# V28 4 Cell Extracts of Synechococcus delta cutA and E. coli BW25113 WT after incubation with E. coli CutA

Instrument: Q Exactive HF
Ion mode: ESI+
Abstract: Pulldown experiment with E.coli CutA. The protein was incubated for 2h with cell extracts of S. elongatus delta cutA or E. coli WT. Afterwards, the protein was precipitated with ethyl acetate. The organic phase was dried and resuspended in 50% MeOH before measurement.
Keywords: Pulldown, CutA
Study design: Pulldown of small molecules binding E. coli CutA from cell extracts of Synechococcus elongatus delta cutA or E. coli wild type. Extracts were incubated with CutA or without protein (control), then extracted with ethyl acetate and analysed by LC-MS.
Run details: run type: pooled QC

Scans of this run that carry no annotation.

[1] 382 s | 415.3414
153.0033=96 155.0191=204 171.0139=999
197.0662=188

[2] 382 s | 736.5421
57.0705=137 74.0970=999 383.1404=44
439.2026=61 495.2651=107 551.3281=54

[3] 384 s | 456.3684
153.0033=115 155.0188=193 171.0139=999
179.0554=47 197.0660=319 222.1180=56

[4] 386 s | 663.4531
57.0705=234 224.8574=61 327.0780=394
383.1404=454 439.2024=597 495.2652=999
551.3268=398 607.3894=60

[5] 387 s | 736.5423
57.0705=131 74.0970=999 439.2029=57
495.2656=108 551.3279=57

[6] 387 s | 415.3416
153.0035=93 155.0189=201 171.0139=999
197.0657=223

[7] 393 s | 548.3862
57.0706=115 61.0342=42 61.9144=45
74.0970=999 120.0032=46 167.1333=40
197.9133=50 391.1505=41

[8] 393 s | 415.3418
153.0031=90 155.0191=246 171.0140=999
197.0660=216

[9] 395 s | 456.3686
153.0038=102 155.0186=199 171.0139=999
179.0559=62 181.0714=47 197.0661=382

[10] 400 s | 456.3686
153.0035=97 155.0192=233 171.0140=999
179.0554=42 197.0659=313 219.1165=108
303.3322=41

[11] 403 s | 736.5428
57.0705=156 74.0970=999 383.1392=46
439.2022=75 495.2662=164 551.3282=245
607.3925=142 663.4551=122

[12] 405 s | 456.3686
153.0034=131 155.0190=185 171.0139=999
179.0559=70 197.0662=350 219.1098=96
433.3535=46

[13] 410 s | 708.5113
57.0707=84 184.0068=64 345.1598=161
439.2029=240 495.2674=522 551.3281=999
607.3917=767 663.4543=460

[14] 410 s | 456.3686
153.0033=81 155.0190=253 171.0139=999
179.0548=48 181.0706=42 197.0661=399
219.1045=92 219.1352=44 219.2144=63
219.2350=43 303.3282=49 433.3525=50

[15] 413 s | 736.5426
57.0706=173 74.0970=999 345.1610=63
439.2016=87 495.2660=218 551.3282=465
607.3909=274 663.4529=234

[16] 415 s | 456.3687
153.0033=100 155.0192=224 171.0140=999
179.0550=63 197.0659=370 219.0771=53
219.1160=48 433.3522=45

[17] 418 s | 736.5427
57.0706=150 74.0970=999 345.1599=40
383.1387=57 439.2013=77 495.2665=191
551.3278=269 607.3917=148 663.4517=139

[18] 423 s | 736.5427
57.0706=138 74.0970=999 303.3271=69
383.1407=51 439.2048=70 495.2652=128
551.3278=130 607.3877=99 663.4532=67

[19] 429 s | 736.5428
57.0706=165 74.0970=999 96.8583=41
178.8233=47 300.0552=51 303.3084=76
303.3437=69 415.2401=44 439.2016=53
495.2700=98 551.3259=151 607.3897=52
663.4507=55 699.3842=56

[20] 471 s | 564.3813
57.0706=116 74.0970=999 85.1119=49
171.0378=49 218.7791=216 218.8048=68
303.3224=81 547.4175=43

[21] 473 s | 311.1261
82.9160=53 142.9385=999 220.7575=124
232.1282=64 311.1262=407

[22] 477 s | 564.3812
57.0706=141 69.0707=41 74.0970=999
218.7876=237 303.3184=47 406.0376=43

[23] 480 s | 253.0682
174.8638=52 174.8857=56 184.8888=999
223.0659=111 223.0871=66 253.0672=366

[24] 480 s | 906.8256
90.9770=481 158.9639=498 226.9512=999
294.9393=54 362.9261=180 430.9122=83

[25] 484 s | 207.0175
115.9643=999 116.9722=88 133.9748=482
156.9908=46 184.0017=133

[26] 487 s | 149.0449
65.0394=187 73.0473=475 75.0270=301
91.0580=999 93.0373=361 99.9835=164
121.0286=545 149.0449=502

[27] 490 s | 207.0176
115.9643=999 116.9720=87 133.9747=470
165.1132=59 165.9906=43 184.0012=147

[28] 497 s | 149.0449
65.0090=130 73.0474=534 75.0271=300
81.0194=124 91.0577=999 93.0370=397
121.0284=581 121.0382=154 121.9671=154
131.0502=131 141.0071=134 149.0451=735

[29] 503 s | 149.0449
65.0388=213 73.0472=485 91.0578=999
93.0368=617 115.9702=415 118.1077=181
121.0282=735 149.0445=747

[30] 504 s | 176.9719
55.9349=66 56.9654=286 59.0498=238
100.9912=79 119.0015=47 128.9503=106
131.0016=224 131.0852=52 135.9249=44
146.9609=162 149.0121=999 153.9363=66
153.9559=47 154.0287=64 159.1166=47
167.0230=208

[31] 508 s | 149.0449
73.0472=549 75.0265=313 91.0578=999
93.0367=489 93.0696=159 107.0011=128
107.9057=224 115.9698=297 121.0280=512
149.0445=783

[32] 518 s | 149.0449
73.0475=544 75.0267=278 83.0532=119
91.0579=999 93.0372=680 107.9061=218
115.9707=273 116.0724=161 116.9663=156
121.0289=556 149.0448=558

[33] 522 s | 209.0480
75.0161=49 122.0757=53 123.0234=104
135.0232=140 185.9277=241 186.9354=51
203.9381=999

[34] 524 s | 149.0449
62.0389=102 73.0475=492 75.0266=242
86.9747=112 91.0577=999 93.0368=429
107.9060=129 115.9702=240 116.9656=112
121.0284=457 121.0381=90 130.9180=112
149.0445=557

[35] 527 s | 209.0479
66.0252=49 123.0235=113 135.0230=212
153.0340=79 185.9289=284 203.9384=999

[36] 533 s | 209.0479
57.0705=59 65.0900=56 123.0232=166
135.0232=286 135.8428=68 153.0332=109
173.0382=118 185.9277=210 203.9383=999

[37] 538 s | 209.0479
123.0228=138 130.9280=67 135.0231=292
143.9640=71 153.0337=165 185.9277=303
203.9383=999 204.9214=74 204.9443=81

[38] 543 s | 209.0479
51.9475=87 79.0471=92 123.0233=221
135.0236=520 153.0339=130 158.1656=83
173.0394=224 185.9278=316 203.9385=999

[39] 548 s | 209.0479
123.0234=191 135.0233=370 153.0324=99
173.0390=121 185.9269=242 203.9385=999
209.0452=105

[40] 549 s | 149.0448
65.0392=129 73.0472=435 75.0267=233
91.0580=999 93.0374=421 115.9703=158
116.9661=112 121.0285=395 149.0443=524

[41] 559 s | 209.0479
123.0234=371 135.0234=580 153.0335=231
173.0384=258 185.9274=312 203.9381=999
207.0323=135

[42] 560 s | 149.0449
70.9044=92 73.0475=443 74.8824=89
75.0267=253 91.0579=999 93.0368=402
107.9059=95 115.9700=111 121.0287=380
121.0382=91 130.9761=83 143.9261=92
149.0447=601

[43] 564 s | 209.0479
89.8627=110 121.8975=100 123.0230=324
135.0231=727 153.0333=295 173.0382=203
185.9268=203 203.9386=999 209.0460=138

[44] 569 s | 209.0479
118.9592=106 123.0231=284 135.0229=681
146.1879=105 153.0338=329 173.0388=212
185.9279=213 203.9382=999 209.0450=122

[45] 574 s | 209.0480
63.0495=118 123.0230=375 135.0231=847
146.1916=131 153.0339=295 173.0387=248
185.9270=255 203.9380=999

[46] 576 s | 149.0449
73.0473=417 75.0266=245 91.0579=999
93.0371=469 121.0283=268 121.0382=85
131.0334=108 133.0151=102 149.0450=650

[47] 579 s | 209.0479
54.9487=110 66.0873=117 123.0235=398
133.0079=162 135.0229=793 153.0335=299
161.0392=301 173.0393=280 185.9271=271
203.7580=130 203.9379=999

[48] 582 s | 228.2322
57.0704=29 154.9819=126 160.9759=32
180.9963=33 190.1343=26 199.0075=115
224.7753=35 228.2321=999

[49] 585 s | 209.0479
108.1193=135 121.0621=140 123.0232=556
135.0230=857 153.0341=313 161.0373=189
173.0382=315 185.9280=261 203.9385=999

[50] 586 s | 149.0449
50.0425=127 65.0390=258 73.0475=629
75.0267=365 91.0577=999 93.0373=728
115.9698=199 121.0285=399 131.0325=123
138.9868=145 149.0454=861

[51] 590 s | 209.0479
123.0234=357 135.0234=934 153.0337=265
173.0390=139 185.9268=171 203.9379=999

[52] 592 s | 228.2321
54.0285=26 57.0704=36 57.9048=23
71.0633=30 116.1066=46 132.9235=25
153.9865=32 154.9814=104 199.0076=102
211.0068=28 228.2321=999

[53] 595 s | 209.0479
123.0232=587 135.0230=969 153.0331=352
161.0385=211 165.8586=131 173.0383=188
185.9277=298 203.9381=999

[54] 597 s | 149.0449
65.0391=141 73.0474=555 75.0266=308
91.0580=999 93.0368=349 121.0286=472
121.0379=90 149.0454=744

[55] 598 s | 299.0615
52.9556=58 91.0574=111 109.8599=60
115.9180=57 242.8553=65 283.0283=160
285.0277=347 299.0614=999

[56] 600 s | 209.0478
82.8818=415 121.9362=433 203.1709=568
207.2326=487 209.0477=999
